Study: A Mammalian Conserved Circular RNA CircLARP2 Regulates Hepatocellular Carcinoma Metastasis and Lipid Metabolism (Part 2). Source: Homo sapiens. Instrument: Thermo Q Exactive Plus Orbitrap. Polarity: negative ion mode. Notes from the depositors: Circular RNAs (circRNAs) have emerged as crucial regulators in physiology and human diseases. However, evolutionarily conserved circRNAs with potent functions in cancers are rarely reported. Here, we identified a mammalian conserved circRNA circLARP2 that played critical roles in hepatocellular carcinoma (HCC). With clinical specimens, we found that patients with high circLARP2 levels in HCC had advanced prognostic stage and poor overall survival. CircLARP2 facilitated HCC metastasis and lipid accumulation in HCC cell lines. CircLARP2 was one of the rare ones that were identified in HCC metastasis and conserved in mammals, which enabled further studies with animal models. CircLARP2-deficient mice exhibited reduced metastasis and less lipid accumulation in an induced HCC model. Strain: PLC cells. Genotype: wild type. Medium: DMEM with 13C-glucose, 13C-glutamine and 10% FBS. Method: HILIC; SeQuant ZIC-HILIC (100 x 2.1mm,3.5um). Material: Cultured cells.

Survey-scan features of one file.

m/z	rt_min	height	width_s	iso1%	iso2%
307.112	2.49	3.0e5	2	18	-
261.036	2.49	2.6e5	2	-	-
241.073	2.49	2.9e5	2	-	-
383.136	2.49	2.7e5	2	19	-
445.173	2.49	2.2e5	2	26	-
481.150	2.49	1.9e5	2	25	32
371.219	2.50	2.0e5	2	24	-
343.140	2.50	3.5e5	2	17	-
297.134	2.50	2.4e5	3	18	-
142.051	2.51	3.5e5	2	-	-
175.097	2.51	2.5e5	2	11	-
243.124	2.52	2.4e5	2	-	-
227.093	2.52	2.9e5	2	-	-
212.129	2.53	8.0e5	2	14	-
277.067	2.54	7.4e5	2	10	-
125.097	2.54	7.2e5	2	7	-
267.038	2.54	3.6e5	2	-	-
345.054	2.54	3.5e5	2	10	-
464.287	2.56	1.9e5	2	21	-
243.124	2.56	3.0e5	2	11	-
168.103	2.57	1.7e5	2	-	-
225.113	2.57	3.2e5	2	-	-
189.113	2.59	3.2e5	2	10	-
171.103	2.59	3.8e5	4	11	-
214.145	2.60	1.1e6	2	14	-
137.024	2.63	1.1e6	2	7	-
183.005	2.64	3.2e5	2	-	-
199.097	2.64	1.7e5	2	-	-
280.622	2.64	9.9e5	8	-	-
169.087	2.64	3.3e5	2	-	-
296.890	2.65	1.8e5	36	-	-
164.927	2.65	1.7e5	60	-	-
344.244	2.66	4.9e5	2	19	-
102.957	2.66	4.3e5	56	-	-
281.124	2.66	3.1e5	9	-	-
562.252	2.66	1.8e5	9	37	-
229.062	2.67	4.1e5	2	15	-
145.087	2.67	9.3e5	2	9	-
423.076	2.67	1.8e5	2	-	-
287.140	2.68	9.1e5	2	18	-
433.105	2.68	6.5e5	2	22	-
501.093	2.68	1.9e5	2	27	-
886.551	2.68	2.0e5	39	-	-
887.558	2.70	2.0e5	44	-	-
223.095	2.71	2.9e5	2	-	-
223.028	2.71	2.2e5	3	-	-
190.051	2.72	7.2e5	2	10	-
156.066	2.73	5.1e5	3	10	-
304.080	2.73	2.1e5	2	-	-
369.239	2.73	2.0e5	2	20	-
270.096	2.73	1.9e5	3	-	-
269.139	2.73	3.9e5	2	16	-
228.160	2.76	9.5e5	2	14	-
885.551	2.77	2.4e5	46	-	-
888.561	2.79	2.4e5	48	-	-
394.890	2.79	2.5e5	43	-	-
236.096	2.79	1.8e5	4	-	-
326.903	2.80	2.2e5	48	-	-
374.255	2.80	7.4e5	3	20	-
364.226	2.80	1.8e5	3	22	41
362.875	2.81	2.1e5	32	-	-
213.113	2.81	1.9e5	2	-	-
152.035	2.81	2.8e5	2	-	-
173.118	2.84	2.0e5	3	-	-
305.118	2.85	5.8e5	2	23	-
649.174	2.87	5.7e5	2	36	61
217.087	2.89	3.1e5	2	-	-
367.906	2.89	2.0e5	105	-	-
215.129	2.89	7.4e5	2	10	-
179.071	2.90	1.9e5	3	-	-
449.276	2.92	9.9e5	3	23	-
439.247	2.92	2.1e5	3	23	25
403.270	2.92	1.7e5	4	33	-
299.919	2.93	3.3e5	112	12	-
187.942	2.94	7.2e5	90	-	-
241.145	2.94	2.0e5	3	-	-
119.907	2.94	1.7e5	35	-	-
159.102	2.95	3.3e5	2	-	-
310.164	2.95	5.2e5	2	17	-
312.254	2.97	1.8e5	2	-	-
227.129	2.98	2.3e5	2	-	-
763.524	3.02	2.4e5	44	-	-
221.082	3.02	2.5e5	3	-	-
659.395	3.03	3.6e5	2	39	-
345.228	3.06	2.3e5	9	21	-
251.096	3.08	1.9e5	3	-	-
357.093	3.08	2.0e5	2	-	-
289.106	3.08	1.8e5	2	-	-
136.892	3.09	6.6e5	16	-	-
135.895	3.09	2.6e5	23	-	-
397.221	3.09	2.1e5	4	-	-
221.118	3.10	4.8e5	2	-	-
760.514	3.10	3.6e5	65	-	-
317.101	3.10	3.2e5	2	17	-
490.962	3.10	1.9e5	4	-	-
229.144	3.11	3.0e5	2	-	-
327.218	3.13	1.7e5	5	-	-
207.103	3.13	8.4e5	2	15	-
251.092	3.13	2.4e5	2	-	-
376.270	3.15	3.8e5	2	24	-
253.145	3.16	3.0e5	2	-	-
209.155	3.16	2.8e5	2	-	-
326.234	3.17	2.0e5	2	-	-
173.035	3.17	8.9e5	3	13	-
773.167	3.17	4.0e5	2	51	95
783.196	3.17	3.7e5	3	43	69
805.178	3.17	3.0e5	2	38	80
869.142	3.17	2.8e5	2	53	79
291.010	3.17	2.6e5	3	-	-
265.030	3.17	2.0e5	3	-	-
293.007	3.17	1.9e5	2	-	-
129.936	3.17	1.8e5	30	-	-
855.127	3.17	1.7e5	2	49	61
773.558	3.17	1.7e5	55	-	-
675.153	3.18	2.5e5	3	41	61
253.051	3.19	2.9e5	2	16	-
177.092	3.20	1.0e6	2	12	-
191.108	3.20	3.1e5	2	-	-
315.181	3.20	2.5e5	2	-	-
501.110	3.21	5.5e5	2	25	60
235.072	3.21	3.1e5	2	-	-
506.196	3.21	1.9e5	2	41	-
340.860	3.22	2.9e5	25	-	-
342.855	3.23	2.1e5	25	-	-
159.939	3.23	2.1e5	23	-	-
173.118	3.24	7.1e5	2	12	-
789.544	3.24	2.1e5	59	-	-
660.168	3.24	2.6e5	2	42	-
761.516	3.24	2.2e5	55	-	-
834.530	3.24	1.9e5	49	-	-
185.082	3.24	1.7e5	2	-	-
199.851	3.25	5.2e5	19	-	-
201.859	3.25	4.1e5	17	-	-
230.869	3.25	2.0e5	16	27	-
258.901	3.25	1.9e5	15	-	-
358.260	3.25	3.1e5	2	23	-
751.206	3.26	9.5e5	2	45	72
376.270	3.27	7.0e5	2	27	-
160.935	3.27	6.7e5	24	-	-
136.892	3.29	5.7e5	8	-	-
191.108	3.29	1.7e5	3	-	-
257.856	3.29	1.9e5	89	-	-
836.542	3.31	1.8e5	37	-	-
837.542	3.31	1.8e5	51	68	-
325.202	3.32	4.3e5	2	-	-
187.134	3.33	2.7e5	2	-	-
416.191	3.34	4.2e5	3	-	-
117.919	3.34	4.0e5	4	-	-
132.923	3.34	2.5e5	10	-	-
159.975	3.34	8.5e5	7	7	-
372.185	3.34	8.1e5	3	23	-
329.233	3.34	4.0e5	4	-	-
156.981	3.34	3.7e5	6	-	-
319.202	3.34	2.2e5	2	-	-
114.934	3.34	1.1e6	38	-	-
207.139	3.34	8.7e5	2	19	-
417.182	3.34	8.5e5	3	21	-
485.169	3.34	3.1e5	3	29	-
401.187	3.34	3.0e5	2	-	-
590.103	3.34	2.7e5	3	28	79
658.090	3.34	1.8e5	4	30	85
118.927	3.35	6.3e5	31	-	-
102.938	3.35	3.3e5	10	-	-
174.864	3.35	3.1e5	85	-	-
358.260	3.35	4.0e5	2	19	-
131.944	3.36	7.1e5	25	-	-
243.160	3.36	3.8e5	2	-	-
522.115	3.36	2.0e5	3	25	83
356.244	3.36	1.9e5	3	-	-
118.933	3.36	1.8e5	90	-	-
299.092	3.38	2.2e5	2	-	-
326.233	3.39	1.8e5	2	-	-
309.171	3.40	4.3e5	2	19	-
159.939	3.40	1.9e5	32	-	-
376.270	3.42	5.5e5	2	26	-
270.207	3.42	3.3e5	2	-	-
237.149	3.43	6.2e5	2	15	-
307.116	3.43	4.0e5	2	17	-
788.545	3.44	2.3e5	67	-	-
258.901	3.44	1.9e5	20	-	-
200.012	3.44	1.8e5	2	-	-
220.147	3.45	3.9e5	2	-	-
393.101	3.45	2.0e5	2	-	-
351.134	3.45	1.8e5	2	-	-
429.150	3.45	4.0e5	2	21	-
447.109	3.45	1.7e5	2	-	-
319.202	3.48	2.2e5	2	-	-
243.079	3.48	1.9e5	2	-	-
199.851	3.48	5.0e5	21	-	-
356.244	3.48	3.3e5	2	-	-
210.077	3.48	2.8e5	2	-	-
786.531	3.48	1.9e5	59	-	-
376.270	3.49	2.6e5	2	28	-
192.830	3.51	1.6e5	66	-	-
144.923	3.51	8.0e5	91	-	-
354.828	3.52	2.4e5	88	-	-
535.385	3.52	1.9e5	2	-	-
263.165	3.52	6.1e5	2	18	-
313.238	3.52	3.1e5	3	-	-
309.171	3.54	2.9e5	2	-	-
